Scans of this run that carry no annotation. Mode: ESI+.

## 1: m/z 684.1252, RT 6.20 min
679.461 = 398
273.189 = 248
233.174 = 917
175.130 = 955
137.101 = 411
117.086 = 999
115.071 = 248
108.082 = 274
99.074 = 298
81.024 = 267

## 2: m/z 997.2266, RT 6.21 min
407.300 = 320
291.215 = 881
262.196 = 436
233.174 = 853
204.148 = 421
175.132 = 999
166.127 = 317
117.086 = 993
108.080 = 381
99.075 = 345

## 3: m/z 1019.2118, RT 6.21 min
1019.207 = 999
1017.692 = 31
1017.231 = 63
1016.721 = 34
1016.218 = 73
1012.412 = 25
853.578 = 27
215.141 = 40
177.124 = 22
157.119 = 35

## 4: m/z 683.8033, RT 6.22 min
666.635 = 362
438.288 = 354
291.216 = 378
233.174 = 746
186.123 = 338
175.131 = 783
166.128 = 346
137.104 = 498
117.086 = 999
108.080 = 727

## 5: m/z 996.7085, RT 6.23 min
349.259 = 270
320.238 = 326
291.213 = 384
262.195 = 440
233.174 = 999
175.131 = 729
159.135 = 314
157.118 = 306
117.086 = 431
115.073 = 418

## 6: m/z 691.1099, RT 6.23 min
688.141 = 250
687.803 = 540
687.471 = 999
687.136 = 257
244.161 = 99
233.171 = 98
175.131 = 88
137.102 = 78
117.085 = 155
108.080 = 106

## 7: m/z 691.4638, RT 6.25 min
688.477 = 279
688.137 = 742
687.803 = 999
687.473 = 418
505.334 = 287
291.214 = 319
175.131 = 388
157.118 = 280
137.102 = 252
117.087 = 397

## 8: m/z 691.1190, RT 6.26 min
688.466 = 89
688.140 = 324
687.804 = 756
687.470 = 999
687.140 = 238
679.457 = 98
233.174 = 114
175.128 = 122
137.105 = 116
117.087 = 105

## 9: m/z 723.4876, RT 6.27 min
685.434 = 220
664.460 = 426
663.454 = 999
608.391 = 199
607.393 = 340
552.329 = 127
551.327 = 300
495.268 = 211
439.202 = 117
117.087 = 106

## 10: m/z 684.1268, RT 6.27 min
447.289 = 377
438.289 = 446
233.176 = 539
186.118 = 425
175.132 = 999
166.124 = 404
137.104 = 685
117.086 = 810
108.082 = 571
99.075 = 444

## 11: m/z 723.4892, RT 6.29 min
685.435 = 304
665.461 = 137
664.457 = 520
663.454 = 999
608.394 = 215
607.391 = 414
552.333 = 106
551.330 = 218
495.266 = 206
117.085 = 122

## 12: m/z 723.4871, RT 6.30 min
685.436 = 227
665.459 = 91
664.457 = 429
663.454 = 999
608.395 = 177
607.391 = 342
552.333 = 111
551.330 = 280
495.266 = 236
439.202 = 97

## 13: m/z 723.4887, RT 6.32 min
685.438 = 249
665.457 = 107
664.457 = 525
663.454 = 999
608.393 = 168
607.391 = 381
552.332 = 96
551.330 = 255
495.267 = 203
439.202 = 102

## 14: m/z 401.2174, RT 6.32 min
399.308 = 108
367.985 = 76
354.163 = 92
353.675 = 172
353.176 = 284
352.800 = 92
352.678 = 999
326.147 = 76
278.078 = 78
117.954 = 80

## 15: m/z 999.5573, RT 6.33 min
685.436 = 221
338.108 = 211
337.105 = 999
291.217 = 159
262.195 = 97
233.175 = 298
175.131 = 268
137.103 = 103
117.087 = 172
101.090 = 127

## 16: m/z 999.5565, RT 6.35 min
685.434 = 156
338.107 = 180
337.103 = 999
320.233 = 95
291.215 = 121
233.174 = 258
175.130 = 346
157.121 = 97
117.086 = 217
115.070 = 94

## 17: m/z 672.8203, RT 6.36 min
505.336 = 449
233.174 = 623
215.148 = 731
195.148 = 559
175.131 = 999
166.126 = 625
137.102 = 512
117.086 = 863
115.071 = 437
108.081 = 648

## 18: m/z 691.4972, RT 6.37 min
688.138 = 331
687.804 = 999
679.462 = 318
389.256 = 285
233.172 = 307
215.144 = 302
175.128 = 550
117.087 = 543
101.092 = 264
99.075 = 260

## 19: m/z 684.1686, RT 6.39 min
483.367 = 275
291.219 = 639
233.174 = 732
204.152 = 300
175.131 = 999
137.102 = 614
117.087 = 982
108.080 = 685
101.092 = 294
99.075 = 592

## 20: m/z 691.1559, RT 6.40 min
688.138 = 238
687.801 = 668
687.467 = 999
687.135 = 236
233.172 = 206
175.130 = 250
166.124 = 182
117.084 = 139
115.071 = 133
108.081 = 174

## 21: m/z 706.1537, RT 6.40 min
706.145 = 531
425.314 = 136
367.148 = 120
366.139 = 165
365.137 = 999
293.204 = 149
204.150 = 133
166.124 = 144
117.088 = 128
115.070 = 154

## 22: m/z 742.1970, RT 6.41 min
503.107 = 337
429.083 = 283
415.031 = 291
360.031 = 222
359.026 = 237
355.073 = 245
299.062 = 999
239.094 = 225
149.042 = 260
117.088 = 272

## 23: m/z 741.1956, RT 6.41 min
504.108 = 211
503.110 = 351
429.091 = 233
415.034 = 129
359.027 = 163
355.068 = 157
300.062 = 191
299.062 = 999
281.051 = 109
239.094 = 215

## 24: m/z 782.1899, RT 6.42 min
782.189 = 999
373.100 = 288
371.106 = 250
357.065 = 254
356.068 = 312
233.171 = 357
223.064 = 357
117.086 = 587
115.069 = 288
108.082 = 230

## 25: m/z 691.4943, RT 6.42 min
688.138 = 245
687.805 = 999
291.215 = 220
273.187 = 239
233.172 = 353
195.145 = 198
186.120 = 296
175.133 = 224
166.125 = 239
117.086 = 524

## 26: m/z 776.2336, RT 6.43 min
445.122 = 582
374.085 = 279
373.092 = 288
372.101 = 549
371.102 = 835
356.068 = 273
355.070 = 999
300.059 = 394
299.061 = 611
175.128 = 353

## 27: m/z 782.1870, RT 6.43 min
782.189 = 999
429.091 = 256
373.101 = 292
371.104 = 386
356.070 = 276
337.113 = 276
175.130 = 568
166.125 = 309
117.087 = 739
99.076 = 272

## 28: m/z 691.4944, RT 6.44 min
687.807 = 999
687.469 = 350
679.457 = 288
273.187 = 306
233.172 = 288
175.130 = 564
166.125 = 260
137.103 = 376
117.086 = 582
108.081 = 386

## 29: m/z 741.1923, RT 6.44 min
503.107 = 680
429.085 = 551
359.027 = 367
355.070 = 280
300.061 = 320
299.060 = 999
233.173 = 357
225.042 = 275
175.132 = 274
117.086 = 332

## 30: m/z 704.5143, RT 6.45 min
365.137 = 999
291.219 = 188
232.115 = 182
203.090 = 139
175.131 = 406
137.105 = 197
117.087 = 257
115.069 = 203
101.090 = 233
99.114 = 130

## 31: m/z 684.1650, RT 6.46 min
291.213 = 202
233.175 = 725
175.131 = 615
166.123 = 290
137.102 = 468
117.086 = 999
115.071 = 259
108.081 = 512
99.075 = 437
87.038 = 210

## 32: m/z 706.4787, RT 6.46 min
706.484 = 852
621.414 = 175
366.141 = 247
365.134 = 999
233.174 = 180
194.112 = 142
175.130 = 308
117.087 = 319
108.078 = 278
95.079 = 128

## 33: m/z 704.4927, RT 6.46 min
429.285 = 157
366.142 = 167
365.136 = 999
291.205 = 181
283.258 = 171
175.131 = 348
117.086 = 216
115.070 = 265
108.080 = 331
101.092 = 157

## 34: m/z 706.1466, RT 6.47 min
706.145 = 705
365.133 = 999
244.161 = 175
233.174 = 197
175.128 = 264
137.104 = 282
117.087 = 465
108.083 = 201
101.091 = 173
99.073 = 160

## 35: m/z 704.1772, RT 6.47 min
679.465 = 175
389.259 = 197
365.137 = 999
290.158 = 162
193.771 = 175
175.126 = 336
157.100 = 259
117.086 = 618
115.074 = 310
108.081 = 304

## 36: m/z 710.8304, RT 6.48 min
698.452 = 215
621.421 = 177
505.335 = 225
366.145 = 331
365.134 = 999
215.144 = 201
175.130 = 280
117.089 = 157
115.071 = 157
108.080 = 239

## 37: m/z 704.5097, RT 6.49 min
366.142 = 213
365.136 = 999
291.216 = 124
233.175 = 276
175.131 = 289
166.125 = 163
157.120 = 167
117.086 = 334
115.071 = 161
108.080 = 324

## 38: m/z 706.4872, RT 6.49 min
706.487 = 999
366.140 = 282
365.136 = 862
291.215 = 207
233.173 = 244
224.173 = 176
195.144 = 201
175.129 = 417
117.087 = 262
108.078 = 289

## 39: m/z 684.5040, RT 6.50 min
291.217 = 217
233.173 = 661
175.130 = 999
173.116 = 152
137.100 = 156
117.087 = 721
115.070 = 287
108.080 = 554
101.091 = 189
99.075 = 247

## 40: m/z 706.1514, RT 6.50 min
706.147 = 999
679.456 = 114
366.137 = 204
365.133 = 829
233.167 = 148
175.131 = 222
166.121 = 198
137.104 = 176
117.087 = 242
79.057 = 118

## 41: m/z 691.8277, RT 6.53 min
563.385 = 316
233.173 = 937
175.130 = 999
166.126 = 349
157.117 = 388
137.102 = 371
117.084 = 745
115.072 = 297
108.082 = 699
87.039 = 275

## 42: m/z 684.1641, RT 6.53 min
365.134 = 210
291.217 = 550
233.172 = 756
175.130 = 999
157.119 = 587
137.101 = 497
117.086 = 987
115.071 = 395
108.080 = 601
87.039 = 264

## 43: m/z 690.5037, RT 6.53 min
687.475 = 569
687.132 = 999
686.799 = 828
505.331 = 380
233.175 = 727
175.129 = 749
166.125 = 430
137.104 = 343
117.086 = 749
99.076 = 453

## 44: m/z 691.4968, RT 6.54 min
505.332 = 342
244.167 = 333
233.175 = 449
215.144 = 449
175.129 = 999
166.124 = 422
137.104 = 394
117.086 = 698
115.071 = 354
99.076 = 401

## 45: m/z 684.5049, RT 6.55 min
233.173 = 434
176.134 = 158
175.130 = 985
166.128 = 330
137.103 = 389
117.086 = 999
115.071 = 366
108.082 = 343
99.075 = 355
87.039 = 377

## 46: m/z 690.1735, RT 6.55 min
687.810 = 497
687.475 = 542
687.138 = 712
686.800 = 778
233.175 = 729
175.131 = 950
166.126 = 502
137.102 = 996
117.087 = 999
99.077 = 474

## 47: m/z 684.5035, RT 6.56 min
291.218 = 320
233.174 = 516
204.151 = 145
175.130 = 617
166.126 = 369
137.105 = 246
117.086 = 999
115.070 = 299
108.081 = 483
99.075 = 201

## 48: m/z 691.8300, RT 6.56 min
621.419 = 430
447.291 = 451
233.175 = 672
215.142 = 318
186.119 = 639
175.128 = 722
166.127 = 513
137.103 = 333
117.086 = 999
108.079 = 976

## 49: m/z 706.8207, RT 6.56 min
706.819 = 999
366.140 = 204
365.135 = 527
291.219 = 130
233.174 = 193
175.130 = 357
137.104 = 236
117.087 = 287
115.069 = 134
108.078 = 207

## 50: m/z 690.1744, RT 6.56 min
687.465 = 515
687.135 = 971
686.803 = 765
233.174 = 768
215.145 = 466
186.123 = 407
175.129 = 672
117.085 = 839
108.080 = 999
99.076 = 530

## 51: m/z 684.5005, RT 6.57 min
233.173 = 627
204.152 = 216
195.148 = 235
175.130 = 999
166.126 = 360
157.120 = 230
137.103 = 339
117.086 = 903
108.080 = 528
99.075 = 201

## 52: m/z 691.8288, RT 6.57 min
563.375 = 386
389.249 = 406
233.172 = 999
215.150 = 510
195.802 = 705
175.130 = 602
137.101 = 780
117.086 = 921
115.070 = 515
108.081 = 818

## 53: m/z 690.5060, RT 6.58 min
687.134 = 490
389.251 = 472
215.147 = 999
175.130 = 663
166.125 = 420
137.105 = 638
117.087 = 799
115.070 = 403
108.082 = 668
99.074 = 557

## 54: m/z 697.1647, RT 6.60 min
583.384 = 494
525.354 = 498
505.334 = 385
438.292 = 470
409.270 = 331
267.176 = 999
247.831 = 378
244.160 = 315
233.172 = 322
81.026 = 320

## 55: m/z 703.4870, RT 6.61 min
365.133 = 346
291.215 = 279
233.170 = 700
224.169 = 287
175.132 = 600
157.120 = 254
137.102 = 548
117.086 = 999
108.082 = 277
101.090 = 257

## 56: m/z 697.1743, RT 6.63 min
525.349 = 418
467.309 = 579
409.267 = 999
305.868 = 476
247.831 = 671
233.176 = 478
186.122 = 380
175.126 = 441
117.084 = 426
99.078 = 406

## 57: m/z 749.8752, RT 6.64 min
447.291 = 222
291.213 = 327
215.151 = 222
175.130 = 549
137.102 = 423
117.086 = 999
115.072 = 215
108.082 = 501
99.077 = 477
87.037 = 222

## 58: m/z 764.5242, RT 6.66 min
764.526 = 999
706.811 = 559
706.478 = 268
706.148 = 387
283.259 = 298
233.173 = 301
175.128 = 562
137.102 = 284
117.089 = 215
101.089 = 232

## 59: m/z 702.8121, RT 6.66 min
496.330 = 370
467.307 = 483
291.213 = 315
247.831 = 281
233.174 = 676
175.130 = 780
137.102 = 393
117.086 = 999
108.083 = 558
99.074 = 333

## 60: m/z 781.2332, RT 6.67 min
302.208 = 154
233.171 = 494
224.168 = 171
175.131 = 999
166.122 = 222
159.139 = 236
137.103 = 205
117.087 = 642
108.080 = 185
101.091 = 267

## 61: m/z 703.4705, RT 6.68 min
447.290 = 256
409.266 = 270
365.134 = 371
291.215 = 388
233.172 = 713
175.129 = 999
166.124 = 290
157.119 = 471
117.087 = 547
108.080 = 389

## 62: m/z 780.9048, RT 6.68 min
349.256 = 256
291.215 = 328
262.195 = 245
233.175 = 290
175.130 = 840
166.123 = 318
137.104 = 335
118.091 = 259
117.087 = 999
108.081 = 491

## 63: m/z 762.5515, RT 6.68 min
706.821 = 657
706.480 = 622
706.159 = 280
679.460 = 268
291.215 = 537
175.131 = 514
117.085 = 999
115.068 = 417
108.080 = 457
99.075 = 280

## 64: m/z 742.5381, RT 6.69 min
739.605 = 192
407.301 = 226
233.174 = 337
175.129 = 618
166.127 = 252
137.106 = 247
117.086 = 999
115.071 = 406
108.080 = 322
99.075 = 299

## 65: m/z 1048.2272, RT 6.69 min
1048.229 = 999
1046.236 = 76
1045.753 = 138
1045.249 = 93
853.572 = 51
737.494 = 76
312.215 = 39
186.118 = 48
175.132 = 41
158.141 = 38

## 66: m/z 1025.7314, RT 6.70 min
483.352 = 230
425.305 = 209
320.242 = 347
291.216 = 373
262.193 = 453
233.174 = 713
175.130 = 999
157.120 = 199
117.086 = 819
101.091 = 543

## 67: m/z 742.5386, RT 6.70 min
291.219 = 195
262.196 = 161
233.173 = 490
175.130 = 999
166.130 = 289
137.104 = 180
117.086 = 922
115.070 = 208
108.081 = 171
101.089 = 153

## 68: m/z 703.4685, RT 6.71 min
467.310 = 218
365.134 = 376
233.171 = 434
175.130 = 999
166.126 = 212
137.104 = 380
117.085 = 945
115.070 = 422
108.081 = 719
99.074 = 282

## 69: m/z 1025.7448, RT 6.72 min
349.257 = 187
320.238 = 187
291.215 = 231
262.194 = 287
233.171 = 731
195.145 = 368
175.130 = 999
117.087 = 315
101.090 = 294
99.074 = 200

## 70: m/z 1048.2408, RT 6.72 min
1048.228 = 999
1046.733 = 83
1046.251 = 103
1045.768 = 146
1045.247 = 166
969.665 = 50
795.555 = 38
354.195 = 37
235.165 = 60
175.130 = 53

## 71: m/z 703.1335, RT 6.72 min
467.813 = 293
467.311 = 246
438.290 = 276
365.135 = 372
233.172 = 693
175.130 = 858
166.123 = 308
157.120 = 344
137.105 = 267
117.087 = 999

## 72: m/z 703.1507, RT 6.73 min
365.135 = 248
291.215 = 428
267.174 = 251
233.173 = 845
175.130 = 819
166.125 = 313
157.118 = 417
137.104 = 277
117.086 = 999
108.082 = 449

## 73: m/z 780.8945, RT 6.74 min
291.218 = 277
233.175 = 596
204.152 = 217
175.132 = 999
137.104 = 290
117.085 = 580
115.071 = 227
108.081 = 366
99.073 = 176
87.040 = 233

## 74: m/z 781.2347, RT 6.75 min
483.355 = 132
291.212 = 185
233.174 = 420
175.130 = 723
166.126 = 194
157.119 = 299
137.103 = 452
117.086 = 999
115.072 = 281
108.078 = 256

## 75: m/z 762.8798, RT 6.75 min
737.510 = 385
706.480 = 534
706.162 = 356
309.229 = 344
233.175 = 999
175.128 = 580
137.106 = 494
117.087 = 752
115.072 = 396
108.079 = 350

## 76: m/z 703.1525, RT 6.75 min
467.815 = 240
365.138 = 378
233.173 = 801
175.130 = 999
166.124 = 251
157.118 = 236
117.087 = 811
115.070 = 278
108.079 = 335
99.076 = 471

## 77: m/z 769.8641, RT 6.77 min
767.619 = 633
765.863 = 816
621.414 = 591
349.259 = 816
336.793 = 605
233.173 = 703
195.803 = 563
195.152 = 731
186.120 = 563
166.120 = 999

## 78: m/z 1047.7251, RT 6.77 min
1047.727 = 999
1046.183 = 65
1045.749 = 123
737.523 = 40
621.925 = 41
506.356 = 51
431.098 = 52
357.064 = 79
215.141 = 46
99.073 = 53

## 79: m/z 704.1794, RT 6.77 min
365.137 = 403
349.259 = 235
233.173 = 735
175.131 = 995
166.125 = 297
137.103 = 346
117.086 = 999
108.083 = 384
99.075 = 393
87.038 = 243

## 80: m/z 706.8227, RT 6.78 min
706.818 = 999
365.136 = 214
233.173 = 211
175.130 = 272
166.124 = 101
137.104 = 168
117.086 = 399
108.082 = 115
101.091 = 123
99.074 = 159

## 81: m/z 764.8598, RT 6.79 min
764.852 = 999
706.813 = 442
706.487 = 365
706.145 = 247
368.285 = 247
273.201 = 244
233.173 = 432
175.129 = 376
157.117 = 264
117.086 = 675

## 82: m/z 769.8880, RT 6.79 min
755.115 = 270
679.454 = 232
389.245 = 270
349.254 = 265
235.163 = 248
233.173 = 999
175.130 = 756
117.087 = 389
108.083 = 205
101.091 = 270

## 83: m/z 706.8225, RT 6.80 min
706.818 = 999
365.137 = 166
291.217 = 127
233.173 = 303
175.129 = 376
166.125 = 157
137.103 = 170
117.087 = 411
115.071 = 138
108.080 = 188

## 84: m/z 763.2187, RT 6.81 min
706.827 = 319
706.492 = 510
706.146 = 650
467.315 = 305
283.263 = 428
233.166 = 397
175.129 = 999
137.103 = 515
99.076 = 489
87.036 = 358

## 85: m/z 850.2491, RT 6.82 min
446.123 = 258
445.120 = 326
429.089 = 493
373.094 = 276
372.105 = 397
371.104 = 785
356.072 = 304
355.069 = 999
299.062 = 320
223.061 = 273

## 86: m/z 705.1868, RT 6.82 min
467.309 = 318
365.133 = 615
291.216 = 345
233.172 = 778
175.131 = 870
166.125 = 528
137.104 = 340
117.086 = 999
108.082 = 447
99.075 = 334

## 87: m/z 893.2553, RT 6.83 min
446.124 = 222
445.120 = 312
429.091 = 244
372.101 = 456
371.101 = 883
359.028 = 266
357.066 = 296
356.069 = 541
355.069 = 999
299.062 = 404

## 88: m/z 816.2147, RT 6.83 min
814.648 = 207
813.645 = 515
795.541 = 191
503.105 = 235
359.026 = 152
357.073 = 185
356.073 = 372
355.069 = 999
299.060 = 403
239.095 = 294

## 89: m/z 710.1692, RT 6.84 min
707.488 = 193
707.151 = 423
706.818 = 963
706.487 = 999
706.146 = 200
365.135 = 233
175.131 = 125
137.101 = 160
117.087 = 165
108.079 = 95

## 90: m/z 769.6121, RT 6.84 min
769.616 = 999
621.421 = 72
447.297 = 90
283.257 = 116
273.190 = 82
233.181 = 138
175.133 = 130
157.115 = 94
117.086 = 109
99.076 = 155

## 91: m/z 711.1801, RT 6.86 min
709.594 = 467
365.140 = 373
233.173 = 493
215.147 = 397
175.130 = 885
166.124 = 611
137.102 = 384
117.087 = 999
108.080 = 457
99.075 = 530

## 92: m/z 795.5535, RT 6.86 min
612.919 = 560
525.363 = 794
447.295 = 523
438.286 = 999
437.277 = 495
360.249 = 523
247.832 = 654
233.177 = 495
186.121 = 728
175.131 = 663

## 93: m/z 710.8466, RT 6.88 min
707.490 = 671
707.151 = 751
706.818 = 438
679.464 = 397
365.138 = 671
233.172 = 440
175.130 = 999
166.127 = 653
117.087 = 712
115.071 = 444

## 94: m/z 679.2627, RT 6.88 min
366.137 = 134
365.136 = 999
338.109 = 87
337.104 = 448
291.216 = 51
233.171 = 150
175.128 = 92
137.104 = 64
117.089 = 134
87.040 = 107

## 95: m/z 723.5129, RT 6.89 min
664.457 = 501
663.459 = 999
608.383 = 254
607.395 = 414
551.327 = 380
349.260 = 254
283.264 = 384
233.170 = 369
175.133 = 254
137.100 = 251

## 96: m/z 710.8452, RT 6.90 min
707.489 = 693
707.152 = 999
706.814 = 487
365.134 = 912
233.177 = 552
186.122 = 515
175.128 = 718
117.086 = 920
108.080 = 512
99.075 = 541

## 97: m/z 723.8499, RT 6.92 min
685.430 = 342
664.457 = 372
663.455 = 999
607.391 = 657
551.332 = 365
439.200 = 311
283.264 = 330
233.184 = 330
175.135 = 289
117.086 = 289

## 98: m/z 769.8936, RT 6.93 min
389.255 = 606
309.278 = 453
291.215 = 470
283.257 = 572
233.171 = 615
224.170 = 717
175.130 = 965
166.123 = 999
159.133 = 470
157.121 = 546

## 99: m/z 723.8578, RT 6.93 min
664.457 = 440
663.447 = 999
607.381 = 298
551.326 = 188
195.149 = 169
175.128 = 320
166.128 = 195
117.088 = 237
115.072 = 199
108.080 = 205

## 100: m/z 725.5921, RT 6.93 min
725.587 = 999
723.846 = 140
663.452 = 593
608.408 = 190
607.389 = 183
551.332 = 266
495.264 = 129
262.198 = 128
175.128 = 201
108.083 = 208

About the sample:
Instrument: maXis
Run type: blank
Project: DrugMetabolism
Repository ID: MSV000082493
